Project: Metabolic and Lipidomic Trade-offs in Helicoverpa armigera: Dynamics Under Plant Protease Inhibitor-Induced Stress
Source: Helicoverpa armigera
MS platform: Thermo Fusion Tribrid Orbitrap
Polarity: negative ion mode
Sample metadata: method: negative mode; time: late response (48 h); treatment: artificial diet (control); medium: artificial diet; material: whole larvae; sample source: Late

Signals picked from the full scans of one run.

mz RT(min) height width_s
527.0228 0.67 1.3e5 7
261.1251 0.67 1.2e5 11
338.1730 0.67 1.1e5 11
396.9470 0.67 1.0e5 7
403.1257 0.70 5.6e6 9
436.1260 0.70 2.6e5 9
417.1412 0.70 1.4e5 7
472.1838 0.70 1.1e5 9
409.2006 0.73 3.2e5 11
393.1778 0.73 2.0e5 11
335.0781 0.73 1.4e5 11
289.1663 0.73 1.2e5 11
335.1719 0.73 9.9e4 11
343.2134 0.76 1.4e6 13
514.2860 0.76 8.6e5 11
491.2877 0.76 5.4e5 11
391.1902 0.76 4.8e5 11
275.1870 0.76 4.2e5 11
439.2825 0.76 2.6e5 13
445.1727 0.76 2.4e5 7
468.1637 0.76 2.2e5 11
361.1502 0.76 2.2e5 11
271.1559 0.76 1.9e5 13
317.1976 0.76 1.5e5 11
287.1871 0.76 1.5e5 11
464.2780 0.76 9.9e4 9
301.0726 0.80 3.9e6 9
327.2190 0.80 1.7e6 5
273.1715 0.80 1.3e6 11
325.2036 0.80 1.2e6 25
341.1977 0.80 3.4e5 13
418.2821 0.80 2.5e5 11
987.5211 0.80 1.5e5 11
393.2058 0.83 1.0e6 11
403.2710 0.83 6.2e5 11
347.2445 0.83 5.0e5 11
301.2024 0.83 4.7e5 13
299.1873 0.83 2.1e5 13
359.2074 0.83 2.0e5 11
303.2182 0.83 1.7e5 11
323.1878 0.83 1.5e5 20
449.2768 0.83 1.0e5 14
345.2289 0.86 1.7e6 16
413.1958 0.86 7.3e5 11
329.2284 0.86 6.8e5 11
329.2245 0.86 3.0e5 14
329.2229 0.86 2.9e5 7
512.3010 0.86 1.4e5 13
307.1922 0.86 1.3e5 27
267.0670 0.86 1.2e5 9
397.2717 0.86 1.1e5 9
443.2276 0.86 1.1e5 9
643.3362 0.86 1.1e5 9
329.2345 0.89 3.6e7 14
327.2201 0.89 3.2e6 18
441.2982 0.89 7.4e5 13
697.4326 0.89 2.4e5 11
484.3042 0.89 2.0e5 14
675.4716 0.89 1.4e5 9
655.4454 0.89 1.2e5 14
331.2467 0.92 7.2e6 13
659.4764 0.92 2.1e6 11
661.4924 0.92 8.5e5 9
464.3031 0.92 7.0e5 9
657.4611 0.92 4.4e5 11
498.2911 0.92 3.9e5 11
315.2185 0.92 2.7e5 14
365.2107 0.92 2.6e5 16
473.2770 0.92 2.2e5 13
587.4186 0.92 1.7e5 9
371.2085 0.92 1.3e5 13
257.1764 0.95 1.3e6 14
475.2925 0.95 6.3e5 13
255.1608 0.95 5.5e5 11
329.2298 0.95 5.5e5 9
397.2217 0.95 4.1e5 18
399.2873 0.95 2.9e5 11
681.4584 0.95 2.4e5 11
395.2213 0.95 1.7e5 11
370.2065 0.95 1.3e5 13
375.1949 0.98 1.8e5 13
641.4659 0.98 1.2e5 11
291.1972 0.98 1.2e5 13
407.2213 0.98 1.0e5 13
400.2711 1.01 1.9e5 14
328.2241 1.04 3.8e5 25
313.2027 1.04 2.0e5 13
443.3135 1.04 1.6e5 11
310.2114 1.04 1.4e5 16
492.2742 1.04 1.3e5 20
425.3027 1.07 4.6e5 11
377.2103 1.07 4.4e5 14
283.1920 1.07 2.5e5 18
534.2287 1.07 2.3e5 9
402.2866 1.07 2.2e5 13
420.2511 1.07 1.6e5 9
285.2075 1.10 5.0e5 14
457.2814 1.10 2.3e5 13
477.3075 1.10 1.8e5 13
393.2288 1.10 1.5e5 11
